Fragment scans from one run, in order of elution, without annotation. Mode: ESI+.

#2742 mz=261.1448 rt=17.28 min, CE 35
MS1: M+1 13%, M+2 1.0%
peak_mz & I \\
244.149 & 310 \\
243.088 & 77 \\
198.126 & 58 \\
132.116 & 999 \\

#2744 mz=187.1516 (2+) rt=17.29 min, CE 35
peak_mz & I \\
314.218 & 38 \\
302.340 & 21 \\
286.223 & 25 \\
274.244 & 23 \\
273.220 & 162 \\
272.184 & 865 \\
216.210 & 22 \\
170.156 & 28 \\
146.097 & 999 \\
144.065 & 120 \\
59.209 & 109 \\
58.195 & 126 \\

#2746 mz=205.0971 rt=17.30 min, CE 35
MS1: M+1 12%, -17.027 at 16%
peak_mz & I \\
188.112 & 999 \\

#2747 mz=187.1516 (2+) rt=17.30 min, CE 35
peak_mz & I \\
316.256 & 23 \\
314.208 & 38 \\
302.255 & 23 \\
286.221 & 29 \\
273.187 & 161 \\
272.205 & 999 \\
216.276 & 38 \\
170.069 & 21 \\
146.074 & 865 \\
144.119 & 105 \\
59.189 & 139 \\
58.179 & 138 \\

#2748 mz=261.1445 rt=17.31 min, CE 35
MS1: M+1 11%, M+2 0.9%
peak_mz & I \\
244.125 & 316 \\
243.131 & 66 \\
198.165 & 58 \\
132.096 & 999 \\

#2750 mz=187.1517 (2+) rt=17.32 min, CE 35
peak_mz & I \\
314.259 & 23 \\
286.209 & 24 \\
273.246 & 126 \\
272.195 & 691 \\
216.239 & 23 \\
170.209 & 29 \\
146.083 & 999 \\
144.126 & 101 \\
59.187 & 97 \\
58.155 & 97 \\

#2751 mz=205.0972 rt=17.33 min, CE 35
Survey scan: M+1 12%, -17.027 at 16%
peak_mz & I \\
188.094 & 999 \\

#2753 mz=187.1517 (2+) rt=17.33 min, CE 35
peak_mz & I \\
314.198 & 24 \\
302.299 & 26 \\
286.284 & 33 \\
273.222 & 202 \\
272.195 & 999 \\
216.205 & 28 \\
170.083 & 30 \\
146.128 & 979 \\
144.166 & 95 \\
59.183 & 113 \\
58.131 & 127 \\

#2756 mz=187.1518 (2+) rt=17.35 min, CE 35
peak_mz & I \\
314.278 & 24 \\
286.261 & 23 \\
273.160 & 95 \\
272.202 & 520 \\
216.245 & 20 \\
170.154 & 26 \\
146.100 & 999 \\
144.156 & 110 \\
59.159 & 73 \\
58.164 & 80 \\

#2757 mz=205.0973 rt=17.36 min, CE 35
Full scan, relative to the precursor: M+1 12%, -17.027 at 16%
peak_mz & I \\
188.203 & 999 \\

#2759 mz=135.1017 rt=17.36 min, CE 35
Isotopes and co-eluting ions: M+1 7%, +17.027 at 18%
peak_mz & I \\
117.106 & 521 \\
89.133 & 999 \\
73.130 & 503 \\

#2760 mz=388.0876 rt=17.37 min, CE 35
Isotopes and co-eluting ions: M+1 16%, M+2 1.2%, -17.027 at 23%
peak_mz & I \\
370.410 & 999 \\
369.080 & 39 \\
353.098 & 160 \\
163.093 & 992 \\

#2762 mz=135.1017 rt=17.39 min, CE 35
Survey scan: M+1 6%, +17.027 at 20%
peak_mz & I \\
117.110 & 535 \\
89.132 & 999 \\
73.091 & 551 \\

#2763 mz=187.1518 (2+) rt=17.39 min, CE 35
peak_mz & I \\
314.249 & 39 \\
302.155 & 34 \\
286.273 & 72 \\
273.177 & 126 \\
272.236 & 999 \\
216.173 & 42 \\
145.916 & 121 \\
143.046 & 23 \\
124.998 & 33 \\
115.025 & 43 \\
97.086 & 24 \\
60.176 & 24 \\
59.205 & 136 \\
58.164 & 124 \\

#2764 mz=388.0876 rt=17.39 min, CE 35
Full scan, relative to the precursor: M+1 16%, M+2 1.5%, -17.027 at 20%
peak_mz & I \\
369.262 & 72 \\
353.130 & 144 \\
163.050 & 999 \\

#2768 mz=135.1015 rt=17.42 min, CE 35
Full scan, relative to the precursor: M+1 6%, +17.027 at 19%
peak_mz & I \\
117.084 & 531 \\
89.110 & 999 \\
73.119 & 558 \\

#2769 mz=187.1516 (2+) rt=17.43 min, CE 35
peak_mz & I \\
314.264 & 63 \\
302.217 & 25 \\
286.183 & 126 \\
273.189 & 86 \\
272.199 & 999 \\
216.147 & 42 \\
145.967 & 182 \\
143.012 & 41 \\
125.024 & 48 \\
115.114 & 46 \\
97.115 & 35 \\
60.148 & 26 \\
59.176 & 144 \\
58.166 & 145 \\

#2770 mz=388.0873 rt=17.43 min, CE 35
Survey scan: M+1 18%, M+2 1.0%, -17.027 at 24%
peak_mz & I \\
369.163 & 72 \\
353.054 & 166 \\
163.060 & 999 \\

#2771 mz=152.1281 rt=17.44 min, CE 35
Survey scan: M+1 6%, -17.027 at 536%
peak_mz & I \\
135.075 & 999 \\

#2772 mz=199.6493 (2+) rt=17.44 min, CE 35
peak_mz & I \\
327.297 & 72 \\
269.239 & 34 \\
240.253 & 89 \\
210.160 & 676 \\
159.201 & 81 \\
158.023 & 103 \\
130.109 & 999 \\
126.146 & 158 \\
74.194 & 53 \\
72.207 & 21 \\

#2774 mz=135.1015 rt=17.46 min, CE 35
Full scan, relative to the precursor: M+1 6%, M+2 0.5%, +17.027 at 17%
peak_mz & I \\
117.115 & 500 \\
89.111 & 999 \\
73.145 & 524 \\

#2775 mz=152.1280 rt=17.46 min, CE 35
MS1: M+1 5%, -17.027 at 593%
peak_mz & I \\
135.027 & 999 \\

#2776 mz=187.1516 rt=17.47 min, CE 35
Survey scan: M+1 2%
peak_mz & I \\
169.078 & 57 \\
164.003 & 90 \\
145.925 & 999 \\
143.070 & 185 \\
129.012 & 106 \\
125.031 & 228 \\
120.127 & 24 \\
115.001 & 267 \\
97.039 & 142 \\
88.107 & 30 \\

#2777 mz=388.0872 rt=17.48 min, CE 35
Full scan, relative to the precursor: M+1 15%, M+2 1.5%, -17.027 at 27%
peak_mz & I \\
369.389 & 126 \\
353.083 & 160 \\
163.085 & 999 \\

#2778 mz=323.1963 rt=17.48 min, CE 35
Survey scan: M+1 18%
peak_mz & I \\
317.117 & 27 \\
305.143 & 129 \\
279.010 & 80 \\
277.048 & 251 \\
264.106 & 71 \\
246.023 & 23 \\
236.183 & 997 \\
222.113 & 51 \\
218.092 & 382 \\
208.185 & 899 \\
201.156 & 29 \\
182.130 & 687 \\
180.128 & 65 \\
165.035 & 244 \\
162.162 & 780 \\
159.194 & 135 \\
147.116 & 31 \\
136.143 & 999 \\
119.123 & 58 \\

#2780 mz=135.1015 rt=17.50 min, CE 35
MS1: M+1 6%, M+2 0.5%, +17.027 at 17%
peak_mz & I \\
117.110 & 511 \\
89.107 & 999 \\
73.137 & 535 \\

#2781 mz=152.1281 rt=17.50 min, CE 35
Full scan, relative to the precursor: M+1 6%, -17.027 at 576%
peak_mz & I \\
135.068 & 999 \\

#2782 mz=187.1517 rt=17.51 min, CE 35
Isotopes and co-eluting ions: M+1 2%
peak_mz & I \\
169.031 & 84 \\
164.003 & 99 \\
145.906 & 999 \\
142.941 & 194 \\
128.960 & 75 \\
125.069 & 268 \\
114.968 & 269 \\
97.001 & 162 \\
88.062 & 42 \\

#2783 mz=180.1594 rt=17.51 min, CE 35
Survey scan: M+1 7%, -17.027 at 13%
peak_mz & I \\
180.156 & 41 \\
173.194 & 22 \\
171.793 & 75 \\
171.191 & 440 \\
168.906 & 68 \\
162.192 & 999 \\
157.151 & 98 \\
153.079 & 37 \\
152.147 & 356 \\
150.807 & 326 \\
148.131 & 26 \\
141.076 & 27 \\
139.002 & 676 \\
138.067 & 270 \\
134.141 & 41 \\
131.941 & 38 \\
115.126 & 23 \\
111.971 & 109 \\
108.137 & 63 \\
99.023 & 27 \\
88.118 & 260 \\
80.996 & 38 \\

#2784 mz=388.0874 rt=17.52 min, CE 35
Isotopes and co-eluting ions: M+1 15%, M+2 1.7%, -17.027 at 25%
peak_mz & I \\
370.456 & 966 \\
369.321 & 53 \\
368.689 & 36 \\
353.137 & 171 \\
351.867 & 21 \\
163.050 & 999 \\

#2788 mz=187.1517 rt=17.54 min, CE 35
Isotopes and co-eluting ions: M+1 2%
peak_mz & I \\
169.046 & 78 \\
163.947 & 89 \\
145.908 & 999 \\
142.967 & 241 \\
141.103 & 21 \\
129.044 & 73 \\
125.047 & 242 \\
114.989 & 302 \\
97.005 & 174 \\

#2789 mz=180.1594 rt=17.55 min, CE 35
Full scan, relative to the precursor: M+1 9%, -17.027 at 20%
peak_mz & I \\
171.119 & 491 \\
163.183 & 999 \\
158.955 & 55 \\
156.847 & 69 \\
151.846 & 306 \\
139.053 & 806 \\
138.027 & 203 \\
136.151 & 133 \\
122.081 & 77 \\
121.043 & 26 \\
120.111 & 110 \\
114.133 & 598 \\
107.095 & 82 \\
74.058 & 100 \\

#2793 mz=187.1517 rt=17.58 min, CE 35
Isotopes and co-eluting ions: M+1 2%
peak_mz & I \\
169.140 & 87 \\
163.988 & 92 \\
145.937 & 999 \\
142.982 & 209 \\
129.056 & 74 \\
125.074 & 250 \\
115.060 & 320 \\
97.121 & 171 \\

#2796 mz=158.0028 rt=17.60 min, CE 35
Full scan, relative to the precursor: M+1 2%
peak_mz & I \\
117.028 & 999 \\
107.036 & 272 \\

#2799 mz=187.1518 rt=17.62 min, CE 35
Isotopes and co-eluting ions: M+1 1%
peak_mz & I \\
169.068 & 106 \\
163.896 & 95 \\
145.960 & 999 \\
143.105 & 181 \\
141.155 & 23 \\
128.971 & 89 \\
125.063 & 249 \\
114.990 & 339 \\
96.993 & 195 \\

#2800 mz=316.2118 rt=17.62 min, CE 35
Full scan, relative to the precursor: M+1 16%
peak_mz & I \\
260.030 & 43 \\
216.181 & 999 \\
176.077 & 107 \\

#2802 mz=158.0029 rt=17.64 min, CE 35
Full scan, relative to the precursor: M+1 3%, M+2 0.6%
peak_mz & I \\
117.019 & 999 \\
107.029 & 293 \\

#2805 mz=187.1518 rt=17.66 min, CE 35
peak_mz & I \\
169.091 & 100 \\
163.938 & 90 \\
145.976 & 999 \\
143.092 & 232 \\
129.034 & 87 \\
124.965 & 230 \\
114.970 & 289 \\
97.127 & 164 \\
88.118 & 44 \\

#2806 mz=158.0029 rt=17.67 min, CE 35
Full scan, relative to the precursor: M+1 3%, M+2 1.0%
peak_mz & I \\
117.018 & 999 \\
107.041 & 260 \\

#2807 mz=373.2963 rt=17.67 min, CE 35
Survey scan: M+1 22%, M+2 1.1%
peak_mz & I \\
363.855 & 26 \\
314.215 & 999 \\
286.265 & 60 \\
244.256 & 199 \\

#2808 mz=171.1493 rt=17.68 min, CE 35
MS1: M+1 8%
peak_mz & I \\
157.185 & 37 \\
156.001 & 55 \\
154.173 & 123 \\
151.154 & 55 \\
150.010 & 433 \\
143.168 & 386 \\
141.182 & 146 \\
139.091 & 999 \\
135.125 & 193 \\
129.086 & 253 \\
125.124 & 192 \\
98.877 & 112 \\
95.007 & 72 \\
83.111 & 54 \\

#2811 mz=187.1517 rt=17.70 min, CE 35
peak_mz & I \\
169.045 & 96 \\
163.971 & 107 \\
145.940 & 999 \\
142.893 & 250 \\
136.028 & 21 \\
128.964 & 115 \\
124.988 & 264 \\
114.985 & 346 \\
97.008 & 160 \\

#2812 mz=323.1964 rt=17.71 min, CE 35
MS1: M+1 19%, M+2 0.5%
peak_mz & I \\
314.190 & 98 \\
306.198 & 120 \\
305.108 & 999 \\
302.074 & 93 \\
293.050 & 93 \\
282.001 & 135 \\
279.106 & 116 \\
278.219 & 81 \\
277.032 & 409 \\
269.779 & 114 \\
264.950 & 77 \\
262.944 & 115 \\
258.286 & 103 \\
241.850 & 74 \\
236.190 & 190 \\
233.064 & 104 \\
225.155 & 100 \\
218.175 & 166 \\
207.251 & 108 \\
164.071 & 78 \\
130.161 & 98 \\
115.032 & 83 \\

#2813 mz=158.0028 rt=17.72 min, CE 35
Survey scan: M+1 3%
peak_mz & I \\
117.047 & 999 \\
107.032 & 268 \\

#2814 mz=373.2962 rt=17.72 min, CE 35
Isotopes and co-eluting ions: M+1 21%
peak_mz & I \\
363.782 & 70 \\
350.763 & 45 \\
314.218 & 999 \\
286.251 & 66 \\
244.285 & 183 \\

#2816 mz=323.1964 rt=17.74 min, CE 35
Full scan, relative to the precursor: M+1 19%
peak_mz & I \\
305.084 & 35 \\
114.127 & 999 \\

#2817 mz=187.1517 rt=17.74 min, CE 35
peak_mz & I \\
169.047 & 95 \\
163.955 & 107 \\
145.938 & 999 \\
142.926 & 218 \\
128.990 & 92 \\
125.014 & 229 \\
114.984 & 296 \\
97.095 & 178 \\

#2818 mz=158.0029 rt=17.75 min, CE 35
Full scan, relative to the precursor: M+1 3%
peak_mz & I \\
117.025 & 999 \\
107.007 & 285 \\

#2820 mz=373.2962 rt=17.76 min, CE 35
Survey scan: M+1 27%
peak_mz & I \\
350.728 & 32 \\
314.194 & 999 \\
286.345 & 65 \\
244.174 & 152 \\

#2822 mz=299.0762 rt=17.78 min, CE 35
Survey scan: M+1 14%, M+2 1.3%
peak_mz & I \\
281.130 & 23 \\
163.070 & 999 \\

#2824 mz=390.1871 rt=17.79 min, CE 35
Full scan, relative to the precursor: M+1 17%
peak_mz & I \\
266.068 & 47 \\
261.127 & 999 \\
248.962 & 98 \\
244.253 & 31 \\
231.035 & 25 \\

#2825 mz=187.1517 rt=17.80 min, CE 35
peak_mz & I \\
169.180 & 87 \\
163.946 & 89 \\
145.960 & 999 \\
142.961 & 206 \\
136.005 & 21 \\
128.974 & 101 \\
125.078 & 241 \\
115.020 & 337 \\
96.996 & 162 \\
88.085 & 44 \\

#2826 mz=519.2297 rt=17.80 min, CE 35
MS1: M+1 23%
peak_mz & I \\
501.332 & 46 \\
456.169 & 21 \\
390.185 & 999 \\
261.189 & 544 \\
244.128 & 27 \\
243.230 & 21 \\

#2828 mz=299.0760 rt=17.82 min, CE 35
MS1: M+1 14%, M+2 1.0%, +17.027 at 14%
peak_mz & I \\
280.970 & 27 \\
163.211 & 999 \\

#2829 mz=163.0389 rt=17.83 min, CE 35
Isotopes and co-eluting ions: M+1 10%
peak_mz & I \\
145.060 & 999 \\
135.100 & 132 \\
117.085 & 24 \\

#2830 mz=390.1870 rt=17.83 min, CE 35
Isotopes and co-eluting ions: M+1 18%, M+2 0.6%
peak_mz & I \\
372.121 & 26 \\
265.995 & 57 \\
261.124 & 999 \\
248.914 & 156 \\
244.271 & 33 \\
231.140 & 39 \\
132.131 & 78 \\

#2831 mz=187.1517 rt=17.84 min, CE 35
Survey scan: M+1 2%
peak_mz & I \\
169.180 & 106 \\
163.989 & 105 \\
145.935 & 999 \\
142.953 & 190 \\
129.109 & 77 \\
124.984 & 244 \\
115.001 & 293 \\
97.057 & 158 \\

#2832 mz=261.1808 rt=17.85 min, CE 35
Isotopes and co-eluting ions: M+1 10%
peak_mz & I \\
244.206 & 20 \\
243.186 & 999 \\
219.908 & 28 \\
215.189 & 24 \\
205.191 & 76 \\
132.094 & 95 \\

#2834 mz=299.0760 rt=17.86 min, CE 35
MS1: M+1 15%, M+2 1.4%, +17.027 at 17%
peak_mz & I \\
281.002 & 29 \\
163.088 & 999 \\

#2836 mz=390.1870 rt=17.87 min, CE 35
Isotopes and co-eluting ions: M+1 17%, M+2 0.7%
peak_mz & I \\
330.269 & 20 \\
265.997 & 44 \\
261.138 & 999 \\
249.058 & 94 \\
244.234 & 34 \\
231.001 & 27 \\
132.107 & 74 \\

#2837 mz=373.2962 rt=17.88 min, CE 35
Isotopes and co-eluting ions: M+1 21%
peak_mz & I \\
314.219 & 999 \\
286.355 & 53 \\
244.145 & 165 \\

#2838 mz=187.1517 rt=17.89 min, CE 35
peak_mz & I \\
169.140 & 83 \\
163.990 & 94 \\
145.920 & 999 \\
142.925 & 231 \\
129.002 & 93 \\
124.997 & 249 \\
115.060 & 300 \\
97.006 & 172 \\

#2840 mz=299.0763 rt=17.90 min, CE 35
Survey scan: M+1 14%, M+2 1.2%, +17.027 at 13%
peak_mz & I \\
280.962 & 28 \\
163.210 & 999 \\

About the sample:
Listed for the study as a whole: Physcomitrium patens, blank sample
Instrument: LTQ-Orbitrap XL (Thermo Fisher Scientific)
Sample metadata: treatment: control; tissue: gametophore; organism: Physcomitrium patens; strain: Gransden
Dataset: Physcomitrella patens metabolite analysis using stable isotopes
